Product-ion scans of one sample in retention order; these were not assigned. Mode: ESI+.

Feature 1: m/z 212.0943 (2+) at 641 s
55.0551: 333, 58.0660: 397, 59.0499: 168, 72.0815: 381, 83.0499: 101, 88.0763: 103
90.0921: 223, 101.0601: 403, 112.0396: 977, 123.0112: 238, 168.0686: 93, 212.0946: 10000

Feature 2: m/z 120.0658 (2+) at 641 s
56.0503: 5225, 57.0346: 224, 74.0608: 10000, 76.6931: 166, 77.8890: 167, 83.9890: 176
86.3618: 153, 87.7465: 160, 91.9720: 154, 102.0555: 2957, 103.0545: 172, 107.8808: 152
120.0657: 1220, 121.7845: 158

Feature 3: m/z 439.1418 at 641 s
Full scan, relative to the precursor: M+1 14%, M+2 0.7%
439.1420: 10000

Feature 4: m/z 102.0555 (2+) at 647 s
56.0503: 10000, 73.6675: 129, 74.0244: 122, 76.9522: 148, 77.0063: 131, 80.3858: 124
80.4676: 149, 84.0451: 940, 84.0862: 169, 84.1066: 123, 84.1679: 124, 86.3597: 159
102.0554: 1879, 107.8732: 136

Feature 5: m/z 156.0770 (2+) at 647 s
56.0504: 288, 68.0502: 137, 81.0455: 225, 82.0532: 423, 83.0610: 1473, 93.0452: 932
95.0608: 668, 110.0716: 10000, 156.0768: 3750

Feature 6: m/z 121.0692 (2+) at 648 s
56.0503: 2983, 57.0537: 7314, 58.0377: 357, 74.0607: 3567, 75.0641: 10000, 79.9366: 431
83.6316: 395, 83.7123: 387, 85.0485: 555, 86.3565: 433, 96.2872: 420, 103.0588: 4067
106.5007: 350, 121.0688: 1508

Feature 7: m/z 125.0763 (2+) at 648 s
60.0574: 6333, 74.0770: 270, 77.3219: 241, 77.3315: 248, 77.3450: 237, 78.0678: 10000
80.8113: 221, 84.4893: 234, 92.7423: 245, 92.7895: 250, 92.8104: 227, 97.3201: 221
107.0660: 3015, 125.0760: 796

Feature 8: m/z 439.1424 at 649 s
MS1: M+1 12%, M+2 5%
439.1422: 10000

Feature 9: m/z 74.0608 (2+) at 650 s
56.0504: 9678, 57.0344: 3965, 68.5510: 152, 68.5838: 184, 71.4227: 172, 71.4353: 159
71.4649: 170, 71.5265: 175, 71.5638: 189, 74.0608: 10000, 77.7775: 199, 77.8327: 180
85.0479: 152, 85.1618: 155

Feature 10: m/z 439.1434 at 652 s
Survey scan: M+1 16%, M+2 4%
439.1422: 10000

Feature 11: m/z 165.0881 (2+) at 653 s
60.0574: 307, 73.0606: 155, 87.0529: 234, 88.0607: 542, 89.0685: 1720, 100.0561: 1023
102.0717: 750, 118.0795: 10000, 165.0881: 4731

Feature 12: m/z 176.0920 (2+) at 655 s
55.0551: 1896, 70.0660: 638, 76.0401: 825, 82.0658: 634, 84.0815: 1974, 87.0447: 774
98.0608: 1317, 101.0603: 3152, 112.0761: 4062, 116.0706: 1066, 130.0865: 1235, 140.0708: 2391
158.0814: 1528, 176.0920: 10000

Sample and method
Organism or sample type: Homo sapiens
MS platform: Thermo Q Exactive HF hybrid Orbitrap
Run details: clinical group: peanut allergic; material: feces; chromatography: HILIC; SeQuant ZIC-pHILIC (150 x 2.1 mm,5um); allergic infant: Allergic 8 yrs
Dataset: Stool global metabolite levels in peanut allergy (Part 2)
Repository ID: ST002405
